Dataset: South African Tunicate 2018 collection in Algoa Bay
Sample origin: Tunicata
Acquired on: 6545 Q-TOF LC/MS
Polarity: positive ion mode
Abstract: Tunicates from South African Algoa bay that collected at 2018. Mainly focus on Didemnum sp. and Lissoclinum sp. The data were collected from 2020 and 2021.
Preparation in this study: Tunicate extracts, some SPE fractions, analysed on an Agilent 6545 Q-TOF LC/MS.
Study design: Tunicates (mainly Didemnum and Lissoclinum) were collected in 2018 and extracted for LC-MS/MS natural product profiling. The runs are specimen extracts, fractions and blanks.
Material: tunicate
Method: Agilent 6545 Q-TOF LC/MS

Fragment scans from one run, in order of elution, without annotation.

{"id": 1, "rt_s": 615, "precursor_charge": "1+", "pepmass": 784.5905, "ms2": [[784.591, 100], [742.455, 2], [214.825, 3], [180.143, 1]]}

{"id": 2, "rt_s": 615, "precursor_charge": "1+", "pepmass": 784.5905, "ms2": [[784.589, 100], [767.584, 4], [623.544, 7], [622.527, 4], [532.327, 8], [531.330, 4], [512.318, 3], [510.338, 9], [504.335, 6], [503.344, 5], [502.335, 7], [497.308, 2], [484.279, 3], [474.296, 7], [307.257, 12], [301.297, 3], [57.070, 15]]}

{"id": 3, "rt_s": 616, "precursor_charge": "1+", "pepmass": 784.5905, "ms2": [[784.591, 100], [531.398, 1], [530.321, 1], [483.301, 1], [471.331, 1], [310.278, 1], [255.166, 1], [85.099, 1]]}

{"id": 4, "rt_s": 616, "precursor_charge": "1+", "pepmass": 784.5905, "ms2": [[784.590, 100], [768.589, 1], [766.593, 1], [713.558, 1], [623.535, 1], [622.537, 1], [605.521, 1], [554.390, 2], [522.333, 1], [502.359, 1], [294.237, 1]]}

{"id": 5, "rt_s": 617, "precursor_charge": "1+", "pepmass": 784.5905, "ms2": [[784.590, 100], [767.230, 1], [750.638, 1], [487.345, 2], [315.174, 1]]}

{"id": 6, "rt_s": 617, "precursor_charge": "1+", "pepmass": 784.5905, "ms2": [[784.593, 100], [768.599, 1], [767.603, 1], [690.512, 3], [622.529, 10], [606.535, 4], [606.395, 2], [605.539, 4], [604.539, 2], [503.336, 5], [502.337, 2], [488.313, 11], [484.984, 2], [484.287, 7], [476.305, 4], [474.299, 11], [326.966, 1], [300.286, 4], [298.315, 3], [282.279, 8], [273.260, 7], [265.250, 2], [198.188, 9], [112.082, 3], [87.044, 9]]}

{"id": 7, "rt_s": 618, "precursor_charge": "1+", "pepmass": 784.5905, "ms2": [[784.592, 100], [782.807, 1], [736.136, 1], [600.352, 1], [582.495, 1]]}

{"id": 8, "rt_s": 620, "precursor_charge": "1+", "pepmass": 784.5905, "ms2": [[784.589, 100], [769.674, 1], [750.628, 2], [697.046, 1], [613.415, 1], [546.361, 2], [310.284, 5], [256.089, 1], [95.084, 2]]}

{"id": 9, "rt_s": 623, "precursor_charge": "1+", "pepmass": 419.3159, "ms2": [[149.021, 79], [85.101, 34], [71.086, 100], [57.071, 81]]}

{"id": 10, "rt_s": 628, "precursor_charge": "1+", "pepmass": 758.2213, "ms2": [[758.220, 87], [728.174, 23], [507.109, 16], [506.113, 20], [505.121, 20], [504.108, 44], [503.719, 14], [503.294, 9], [503.108, 100], [490.055, 11], [489.055, 8], [474.291, 12], [431.087, 12], [430.086, 64], [429.090, 22], [370.122, 13], [369.123, 8], [358.069, 18], [356.071, 30], [355.068, 39], [343.014, 8], [342.016, 13], [329.224, 25], [297.100, 42], [291.217, 9], [283.047, 28], [282.057, 14], [281.835, 9], [281.200, 8], [281.049, 90], [223.082, 24], [222.084, 16], [221.084, 48], [208.030, 31], [207.033, 14], [111.117, 19]]}

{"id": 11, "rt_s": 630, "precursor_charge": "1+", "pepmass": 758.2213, "ms2": [[758.223, 69], [742.199, 19], [645.496, 7], [637.083, 5], [518.796, 6], [506.101, 21], [505.103, 20], [505.052, 9], [504.107, 68], [503.104, 100], [446.115, 9], [431.080, 10], [430.088, 32], [429.090, 61], [416.028, 12], [415.033, 22], [371.117, 5], [369.120, 14], [356.070, 18], [355.068, 35], [343.018, 10], [341.020, 8], [326.967, 14], [310.277, 9], [297.107, 8], [295.102, 19], [285.284, 5], [284.044, 5], [283.044, 8], [282.051, 26], [281.052, 96], [223.087, 9], [221.086, 19], [147.063, 13], [99.053, 6], [87.044, 11]]}

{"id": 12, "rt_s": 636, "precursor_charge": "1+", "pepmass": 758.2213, "ms2": [[475.006, 3], [431.082, 5], [429.088, 7], [418.035, 3], [417.034, 10], [416.063, 4], [416.035, 9], [415.037, 16], [401.987, 3], [400.985, 6], [357.067, 4], [356.076, 6], [355.069, 19], [344.010, 5], [343.014, 13], [342.018, 21], [341.017, 60], [328.958, 3], [327.968, 8], [326.964, 19], [324.986, 4], [283.052, 9], [282.053, 19], [281.051, 100], [266.999, 9], [223.081, 6], [222.085, 7], [221.085, 37], [209.027, 4], [208.030, 10], [207.034, 11], [149.065, 7], [148.067, 5], [147.065, 52], [74.050, 8], [73.047, 59]]}

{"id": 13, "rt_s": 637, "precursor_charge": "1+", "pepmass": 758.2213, "ms2": [[504.280, 3], [429.086, 4], [417.034, 9], [416.039, 10], [415.033, 16], [399.002, 3], [357.068, 3], [356.076, 3], [355.069, 19], [344.020, 4], [343.017, 11], [342.017, 28], [341.017, 54], [328.962, 4], [327.966, 3], [326.965, 16], [284.049, 3], [283.051, 12], [282.050, 27], [281.051, 100], [269.997, 3], [268.989, 4], [268.000, 3], [266.998, 9], [222.087, 7], [221.084, 33], [209.030, 9], [208.033, 4], [207.032, 31], [172.009, 3], [150.062, 2], [149.064, 7], [148.069, 4], [147.065, 67], [74.046, 5], [73.047, 69]]}

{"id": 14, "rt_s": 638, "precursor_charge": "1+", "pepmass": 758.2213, "ms2": [[758.221, 70], [507.111, 2], [506.102, 7], [505.103, 31], [504.107, 30], [503.106, 60], [489.053, 2], [446.131, 3], [432.084, 8], [431.087, 15], [430.091, 18], [429.088, 62], [416.033, 6], [415.035, 12], [369.121, 5], [365.369, 3], [357.070, 5], [356.070, 13], [355.070, 38], [343.012, 3], [342.018, 2], [341.018, 18], [326.965, 5], [295.104, 12], [283.049, 15], [282.051, 33], [281.051, 100], [262.146, 2], [223.062, 3], [222.084, 10], [221.084, 27], [207.030, 13], [147.066, 8], [74.886, 3], [73.046, 9]]}

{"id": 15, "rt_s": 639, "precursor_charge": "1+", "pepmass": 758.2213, "ms2": [[758.221, 51], [745.183, 2], [506.103, 6], [505.104, 24], [504.109, 27], [503.107, 76], [474.997, 3], [432.088, 3], [431.087, 15], [430.089, 22], [430.056, 3], [429.087, 37], [416.042, 4], [415.034, 14], [369.123, 3], [357.074, 3], [356.071, 13], [355.070, 25], [342.019, 8], [341.019, 9], [297.101, 2], [295.104, 7], [283.049, 18], [282.050, 30], [281.051, 100], [223.064, 5], [222.085, 6], [221.084, 31], [207.031, 7], [147.065, 12], [74.050, 3], [73.046, 9]]}

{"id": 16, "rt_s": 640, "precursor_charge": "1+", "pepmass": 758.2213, "ms2": [[758.220, 61], [520.139, 3], [506.107, 9], [505.105, 28], [504.109, 40], [503.107, 69], [432.088, 4], [431.088, 6], [430.088, 22], [429.087, 38], [417.033, 2], [416.037, 2], [415.035, 8], [372.098, 3], [371.097, 2], [369.123, 4], [357.069, 5], [356.071, 11], [355.069, 37], [342.018, 2], [341.016, 13], [327.968, 2], [297.101, 2], [296.105, 2], [295.102, 16], [284.046, 7], [283.051, 24], [282.051, 28], [281.050, 100], [223.082, 5], [222.083, 7], [221.084, 29], [207.036, 5], [148.065, 3], [147.064, 16], [73.046, 5]]}

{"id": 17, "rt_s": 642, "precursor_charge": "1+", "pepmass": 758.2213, "ms2": [[758.221, 70], [506.110, 10], [505.106, 29], [504.108, 52], [503.107, 62], [489.059, 4], [474.999, 2], [445.118, 4], [432.087, 3], [431.085, 21], [430.089, 18], [429.088, 57], [416.031, 8], [415.037, 14], [372.104, 6], [357.070, 15], [356.075, 5], [355.068, 43], [342.019, 7], [341.022, 9], [296.100, 7], [295.101, 17], [283.049, 22], [282.051, 28], [281.050, 100], [222.084, 4], [221.085, 25], [207.029, 3], [149.060, 3], [147.067, 21], [74.045, 4], [73.048, 12]]}

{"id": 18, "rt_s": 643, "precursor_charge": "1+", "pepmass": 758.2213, "ms2": [[758.221, 39], [565.069, 4], [563.073, 5], [553.012, 3], [521.340, 4], [520.135, 3], [519.129, 3], [507.104, 5], [506.105, 6], [505.101, 16], [504.110, 31], [504.065, 3], [503.104, 53], [489.059, 4], [432.090, 3], [431.084, 16], [430.086, 15], [429.089, 34], [416.035, 7], [415.038, 8], [369.122, 7], [357.284, 3], [357.075, 5], [356.069, 5], [355.069, 12], [342.016, 7], [341.015, 14], [296.106, 5], [295.109, 6], [283.045, 6], [282.052, 37], [281.051, 100], [223.094, 5], [222.082, 9], [221.083, 13], [147.064, 9]]}

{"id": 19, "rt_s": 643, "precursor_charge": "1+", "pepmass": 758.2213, "ms2": [[475.999, 9], [469.353, 4], [463.230, 3], [429.087, 5], [417.040, 6], [416.036, 7], [415.035, 11], [400.989, 3], [357.061, 4], [355.068, 16], [343.015, 16], [342.016, 26], [341.016, 36], [329.960, 10], [328.959, 3], [327.961, 5], [326.966, 21], [324.987, 6], [295.105, 8], [284.045, 3], [283.051, 5], [282.051, 49], [281.050, 100], [266.998, 27], [223.088, 5], [222.085, 9], [221.085, 43], [208.031, 9], [207.032, 27], [205.052, 4], [199.096, 9], [149.062, 17], [148.064, 9], [147.065, 60], [122.099, 8], [73.046, 83]]}

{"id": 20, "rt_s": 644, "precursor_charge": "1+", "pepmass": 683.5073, "ms2": [[683.511, 100], [656.312, 1], [645.505, 2], [522.455, 3], [521.450, 1], [501.307, 7], [341.308, 3], [120.087, 5]]}

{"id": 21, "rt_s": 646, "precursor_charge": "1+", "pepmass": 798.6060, "ms2": [[798.601, 100], [637.560, 8], [530.328, 6], [502.332, 25], [489.193, 1], [453.279, 7], [383.211, 5], [203.049, 6]]}

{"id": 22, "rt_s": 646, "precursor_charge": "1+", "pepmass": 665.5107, "ms2": [[665.512, 100], [607.448, 3], [601.395, 4], [529.053, 2], [499.367, 4], [356.238, 1], [355.223, 9], [282.278, 3]]}

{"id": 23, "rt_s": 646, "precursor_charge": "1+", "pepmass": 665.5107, "ms2": [[423.201, 20], [378.326, 36], [329.088, 70], [311.293, 91], [95.084, 66], [85.116, 3], [85.066, 100]]}

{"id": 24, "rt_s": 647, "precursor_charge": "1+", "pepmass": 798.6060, "ms2": [[798.605, 100], [674.743, 1], [652.401, 1], [481.420, 2], [387.250, 1]]}

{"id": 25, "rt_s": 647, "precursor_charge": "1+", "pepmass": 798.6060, "ms2": [[798.606, 100], [665.499, 2], [648.385, 1], [618.552, 1], [488.320, 1], [474.301, 1], [276.126, 1], [64.977, 4]]}

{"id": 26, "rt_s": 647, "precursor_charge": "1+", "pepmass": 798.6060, "ms2": [[798.606, 100], [636.561, 1], [619.550, 7], [618.547, 2], [543.338, 2], [530.324, 3], [515.437, 14], [502.338, 3], [490.323, 6], [489.324, 2], [488.322, 7], [475.312, 2], [474.302, 5], [403.242, 10], [307.275, 2], [294.246, 5], [149.115, 6], [69.069, 11]]}

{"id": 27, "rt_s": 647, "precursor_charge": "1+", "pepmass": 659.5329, "ms2": [[659.524, 19], [614.534, 22], [613.521, 31], [613.395, 22], [518.401, 31], [517.688, 4], [517.397, 51], [502.398, 37], [502.151, 2], [501.402, 100], [473.408, 48], [472.398, 42], [471.773, 4], [471.394, 8], [458.369, 30], [457.371, 66], [429.346, 15], [402.313, 28], [401.312, 39], [390.324, 13], [389.306, 89], [388.307, 78], [374.290, 21], [332.240, 10], [319.234, 15], [303.200, 7], [291.200, 19], [290.193, 20], [270.193, 4], [261.158, 22], [236.143, 17], [222.132, 26], [206.104, 4], [193.096, 7], [167.073, 8]]}

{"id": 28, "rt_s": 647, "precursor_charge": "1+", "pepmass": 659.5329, "ms2": [[628.499, 15], [518.400, 10], [517.397, 39], [503.407, 48], [502.385, 14], [501.402, 72], [471.396, 25], [457.380, 30], [450.315, 28], [443.365, 23], [435.264, 17], [429.345, 48], [402.314, 33], [401.312, 38], [388.304, 58], [373.284, 38], [319.233, 16], [319.183, 16], [304.217, 25], [303.202, 31], [290.186, 9], [275.172, 12], [250.160, 11], [235.139, 41], [220.113, 16], [217.121, 11], [208.124, 9], [204.134, 29], [191.174, 13], [180.086, 27], [179.078, 60], [166.070, 100], [165.090, 25], [152.053, 23], [109.046, 47], [93.069, 22]]}

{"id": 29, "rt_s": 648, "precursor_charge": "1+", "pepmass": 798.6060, "ms2": [[798.604, 100], [742.568, 2], [495.331, 1], [64.241, 2]]}

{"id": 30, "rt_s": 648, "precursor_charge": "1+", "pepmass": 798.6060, "ms2": [[798.605, 100], [681.933, 1], [663.488, 2], [636.539, 3], [531.330, 2], [517.349, 3], [517.317, 2], [488.316, 5], [395.186, 1], [283.287, 2], [167.068, 3], [109.101, 4], [69.069, 3]]}
